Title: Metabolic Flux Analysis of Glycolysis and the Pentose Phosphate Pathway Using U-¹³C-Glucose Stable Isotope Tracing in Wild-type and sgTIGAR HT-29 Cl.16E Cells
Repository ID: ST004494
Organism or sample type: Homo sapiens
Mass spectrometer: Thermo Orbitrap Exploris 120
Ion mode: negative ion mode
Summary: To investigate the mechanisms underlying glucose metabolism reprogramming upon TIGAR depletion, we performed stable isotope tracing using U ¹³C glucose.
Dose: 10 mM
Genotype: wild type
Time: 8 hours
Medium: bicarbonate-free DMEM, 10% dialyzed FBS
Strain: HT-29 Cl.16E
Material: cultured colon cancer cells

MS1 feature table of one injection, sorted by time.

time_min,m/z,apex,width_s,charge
6.48,134.8947,4.3e5,7,-
6.49,620.0202,5.9e5,3,1
6.49,630.0538,2.2e5,3,1
6.49,168.9894,6.8e5,5,-
6.50,141.0170,1.8e6,7,-
6.50,146.9660,8.8e5,5,-
6.50,143.9915,2.9e5,9,-
6.51,305.0231,2.0e5,9,-
6.52,115.0222,1.1e6,3,-
6.52,177.0225,2.4e5,1,-
6.53,178.0259,4.9e5,1,-
6.53,610.1131,3.9e5,3,-
6.54,89.0154,3.3e5,2,-
6.54,612.1203,2.7e5,4,1
6.54,179.0292,2.5e5,1,-
6.55,175.0159,1.4e6,2,-
6.55,298.0104,2.7e5,3,-
6.55,299.0068,1.1e6,3,-
6.55,177.0226,7.0e5,3,-
6.55,296.0038,5.3e5,3,-
6.55,301.0139,4.3e5,3,-
6.55,88.0396,3.7e5,8,-
6.55,337.0405,3.2e5,4,1
6.55,341.0538,3.0e5,3,-
6.56,294.9934,1.3e6,3,1
6.56,133.0145,1.0e6,2,-
6.56,300.0103,9.0e5,3,-
6.56,339.0471,5.6e5,4,1
6.56,374.9775,3.2e5,3,1
6.56,299.0138,2.0e5,3,-
6.56,78.9591,1.5e6,2,-
6.56,293.9972,3.1e5,4,-
6.56,533.9486,2.6e5,3,1
6.56,342.0572,2.5e5,3,-
6.56,593.9580,1.9e5,4,-
6.57,217.0030,1.1e6,7,-
6.57,117.0194,5.8e5,3,-
6.57,73.0295,3.5e5,5,-
6.57,526.9252,2.6e5,4,-
6.57,509.9600,1.7e6,4,1
6.57,111.0200,9.6e5,5,-
6.57,504.9432,8.0e5,4,1
6.57,531.9420,6.1e5,4,1
6.57,591.9506,3.8e5,4,1
6.57,410.9139,1.9e5,5,-
6.58,78.9590,1.6e6,2,-
6.58,511.9667,8.6e5,4,1
6.58,531.9293,2.8e5,3,-
6.58,130.0874,2.7e5,58,-
6.58,509.9479,2.7e5,4,2
6.58,485.9713,2.3e5,2,-
6.58,201.0255,1.8e6,4,1
6.58,397.9201,1.2e6,4,1
6.58,486.9747,5.9e5,4,-
6.58,255.9750,3.7e5,4,-
6.58,392.9034,3.2e5,4,-
6.58,499.9660,3.1e5,4,2
6.58,498.9628,2.9e5,3,2
6.58,202.0263,2.5e5,7,-
6.58,496.4542,2.4e5,2,2
6.59,402.9949,1.2e6,5,1
6.59,564.9518,1.2e6,4,1
6.59,571.9762,1.2e6,4,-
6.59,254.4701,1.1e6,5,2
6.59,572.9789,7.5e5,4,1
6.59,411.0218,7.2e5,5,-
6.59,415.9307,7.1e5,5,-
6.59,255.4734,5.9e5,4,1
6.59,113.0267,2.6e5,6,-
6.59,112.0234,2.0e5,5,-
6.59,410.0184,1.1e6,5,-
6.59,178.0259,7.4e5,9,-
6.59,251.9617,5.9e5,4,-
6.59,134.0361,2.4e5,6,-
6.59,573.0419,2.3e5,2,2
6.59,235.9737,2.1e5,9,-
6.59,255.4689,2.1e5,3,-
6.60,88.0121,8.0e5,9,-
6.60,175.0159,1.7e6,2,-
6.60,112.0517,8.2e5,9,-
6.60,890.6106,2.5e5,1,-
6.60,177.0225,8.8e5,2,-
6.60,157.0143,3.3e5,2,-
6.61,78.9590,1.4e6,3,-
6.61,175.0248,6.0e5,2,-
6.61,89.0154,5.1e5,8,-
6.61,85.0295,4.8e5,5,-
6.61,132.0294,3.6e5,9,-
6.61,867.6260,2.7e5,4,-
6.61,561.5494,7.8e5,3,2
6.61,86.0328,5.7e5,10,-
6.61,562.5522,5.5e5,4,2
6.61,561.0476,4.8e5,3,-
6.61,554.1232,4.3e5,3,-
6.61,133.0053,4.1e5,6,-
6.61,556.1300,4.0e5,2,-
6.61,133.0328,3.6e5,10,-
6.61,559.0398,2.7e5,3,-
6.61,564.0567,2.1e5,2,-
6.61,878.6181,2.0e5,2,-
